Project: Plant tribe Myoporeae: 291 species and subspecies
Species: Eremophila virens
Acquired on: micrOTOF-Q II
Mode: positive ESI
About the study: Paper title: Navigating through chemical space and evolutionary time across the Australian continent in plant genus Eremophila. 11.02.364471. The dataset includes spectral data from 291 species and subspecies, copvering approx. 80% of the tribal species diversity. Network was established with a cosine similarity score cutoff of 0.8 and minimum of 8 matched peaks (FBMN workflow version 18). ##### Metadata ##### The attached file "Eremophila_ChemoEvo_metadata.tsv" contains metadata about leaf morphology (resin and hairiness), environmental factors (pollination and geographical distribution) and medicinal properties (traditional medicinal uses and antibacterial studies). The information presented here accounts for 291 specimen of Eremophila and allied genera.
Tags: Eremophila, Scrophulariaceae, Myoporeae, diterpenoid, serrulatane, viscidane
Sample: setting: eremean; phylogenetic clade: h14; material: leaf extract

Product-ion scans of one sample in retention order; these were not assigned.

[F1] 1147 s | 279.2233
81.0696:999
95.0859:700
67.0537:571
109.1011:400
79.0526:120
82.0713:82
123.1165:79
93.0695:77
69.0705:74
96.0857:70
121.1009:66
107.0866:61
137.1319:61
83.0848:56
119.0858:41
110.1019:40
97.0655:39
68.0561:36
105.0698:33
65.0396:32
71.0472:29
91.0534:24
147.1175:23
147.0769:22
85.0639:22
135.1161:22

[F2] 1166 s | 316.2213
288.2330:999
289.2401:216
144.0803:140
99.0440:138
273.1726:128
69.0687:100
158.0971:83
244.2040:80
157.0851:73
172.1173:72
200.1772:72
186.1279:71
232.1310:71
189.1015:65
188.1323:64
173.1194:63
159.0968:58
200.1467:55
191.0602:53
134.0961:49

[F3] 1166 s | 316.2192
288.2314:999
316.2236:224
289.2381:145
158.0966:117
99.0435:107
160.1136:102
157.0865:101
216.1374:95
144.0813:86
69.0719:84
273.1711:80
107.0853:72
232.1293:60
298.2090:57
134.0965:55
132.0892:54
186.1290:54
200.1402:54

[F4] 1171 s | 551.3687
135.0798:999
219.1747:641
121.0632:479
297.1836:132
298.1848:109
191.1712:94
136.0847:89
220.1911:89
227.1355:70
245.1084:63
159.1199:62
149.0960:58
201.1631:58
315.1938:52
111.1193:50
122.0717:50
189.0545:47
145.0969:46
343.0561:43
177.1395:41
107.0851:39
192.1781:39
186.1002:38
341.3329:37
213.1161:36
317.2220:35
403.2169:35

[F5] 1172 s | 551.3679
135.0807:999
219.1725:796
121.0633:465
297.1855:208
191.1779:193
220.1765:165
315.1993:147
201.1607:87
227.1395:72
501.3979:70
145.0981:68
136.0891:63
298.1901:61
163.1185:58
203.1788:57
159.1201:56
403.2365:54
81.0639:49
149.0993:47
150.0990:44
192.1888:44
229.1171:44
105.0692:43
109.1052:43
187.1413:41

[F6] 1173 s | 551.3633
135.0804:999
219.1734:806
121.0631:647
297.1857:183
149.0966:171
136.0848:146
191.1820:110
220.1756:105
163.1136:95
69.0688:87
122.0734:79
315.2003:75
145.1224:71
107.0921:66
298.1938:65
269.2093:60
191.2180:53
229.1167:51
203.0800:50
332.2556:48
112.1199:46
201.1626:45
146.1005:43

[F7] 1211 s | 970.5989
611.4654:999
612.4653:364
335.2583:170
773.5108:113
613.4740:96
333.2394:69
756.5193:60
187.1600:57
509.4730:54
773.6275:50

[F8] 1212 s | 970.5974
611.4666:999
612.4718:438
335.2623:133
611.5964:109
163.0646:79
613.4708:78
333.2430:62
755.5028:48
519.4634:47
719.5913:45
737.5047:44
325.1424:39
638.4628:39

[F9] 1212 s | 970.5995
611.4701:999
612.4654:365
335.2505:105
613.4879:72
755.5091:66
333.2449:52
593.4675:51
738.4991:48
773.5139:48
755.5928:45
334.2412:45
325.1079:43
501.3676:40
147.1173:38
774.5439:37
163.0562:37
588.4158:35
611.3214:32

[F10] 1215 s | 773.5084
611.4695:999
612.4713:429
335.2564:372
333.2433:262
259.2051:250
613.4530:165
334.2517:93
261.2224:84
755.5278:81
241.1918:78
337.2638:75
260.2236:70
611.2465:68
161.1326:66
595.4858:65
349.2279:62
119.0838:58
519.4570:58
738.5002:56
336.2712:55
245.2059:53
184.0734:52
624.4670:51
193.1580:50
367.2094:49
611.7184:46
678.4315:46
737.5031:45

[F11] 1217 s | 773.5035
611.4637:999
335.2557:333
259.2047:252
612.4703:247
333.2459:193
773.5132:174
612.5552:141
613.4678:112
241.1911:81
755.5114:70
261.2267:67
403.2420:63
335.3349:62
260.2128:60
148.1113:51
159.1236:51
737.5360:48
756.4725:45
334.2416:42
231.2034:41
315.2610:41
332.2568:41
363.2711:41
336.2711:40
635.4376:39
277.2130:38
593.4472:37
81.0704:37

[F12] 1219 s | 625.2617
625.2688:999
538.2455:138
566.2572:100
607.2640:67
539.2591:60
565.2590:55
277.2304:41
336.3024:41

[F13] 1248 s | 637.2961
637.2982:999
581.2523:631
582.2492:154
525.1728:86
393.0829:67
583.2498:63
231.0862:54

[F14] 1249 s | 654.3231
637.3029:999
638.3133:326
581.2406:163
582.2368:69
639.3138:58
638.4753:53

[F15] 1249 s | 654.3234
637.3049:999
638.2996:344
581.2421:268
582.2407:110
637.4802:87
639.3101:83
253.2145:41
583.2834:38
227.2347:33

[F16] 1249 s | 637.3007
581.2423:999
582.2482:304
525.1912:144
393.0820:80
583.2397:66
120.0539:58
525.2973:57
526.1888:57
394.1130:52

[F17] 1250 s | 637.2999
637.3051:999
581.2395:764
582.2382:230
525.2159:120
583.2667:68
582.3543:61
525.1681:55
583.3421:52
583.2150:51
393.0796:43
433.7528:42
189.1781:39
393.1589:36
118.0962:35
526.1693:33
143.1132:30

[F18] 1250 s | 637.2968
637.3051:999
581.2444:624
582.2493:224
525.1773:80
394.0885:43
583.3149:36
239.0602:30
583.2393:27
393.0848:26
337.0297:25
469.1278:23
525.3067:22

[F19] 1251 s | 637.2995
637.3012:999
581.2434:657
582.2443:162
525.1835:106
393.0932:57
411.1064:34
583.2425:32
608.1458:31
526.1982:30
337.0191:29
337.1019:24
471.1452:24
394.1001:23
623.9672:23

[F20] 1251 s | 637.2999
637.3062:999
581.2437:769
582.2449:314
582.3422:72
583.2514:67
525.1823:66
393.0918:58
469.0946:38
267.2367:35
147.1040:30
337.0182:30
147.1466:29
581.4532:28
297.0722:27
610.3611:27

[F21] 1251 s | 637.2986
637.3077:999
581.2451:874
582.2495:224
525.1743:130
525.2328:70
583.2454:52
526.1886:47
393.0772:45
334.3969:41
393.1286:38
581.4528:36
239.0797:35

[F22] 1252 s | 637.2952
637.3027:999
581.2465:727
582.2524:270
525.1731:110
582.3320:65
393.0761:61
526.1827:59
525.2424:56
355.3941:39
583.2280:36
125.0913:35

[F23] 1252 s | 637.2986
637.3075:999
581.2436:948
582.2526:364
526.1746:87
283.3446:63
393.0820:63
525.1799:61
582.3619:48
377.3525:48
635.3025:46

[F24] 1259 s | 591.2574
591.2603:999
589.2466:129
297.1836:60
578.2640:47

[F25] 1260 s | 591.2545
591.2595:999
589.2406:90
589.3030:26
530.2374:25

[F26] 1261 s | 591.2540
591.2603:999
589.2611:31
456.3156:27
303.1998:24
413.5078:22

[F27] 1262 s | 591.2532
591.2576:999
589.2355:61
109.0274:35
531.3024:22
533.2495:22

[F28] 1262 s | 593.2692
593.2772:999
591.2595:303
533.3007:31
533.2388:17
77.0400:14

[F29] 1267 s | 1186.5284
593.2758:999
594.2812:512
595.2831:103

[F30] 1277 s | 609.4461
609.4507:999
527.3636:70
364.2773:47
591.4390:46
402.3593:45
145.0986:42
275.2051:42
448.3363:42
121.1013:41
157.1179:41
95.0852:39
231.2210:39
535.4099:37
109.0963:36
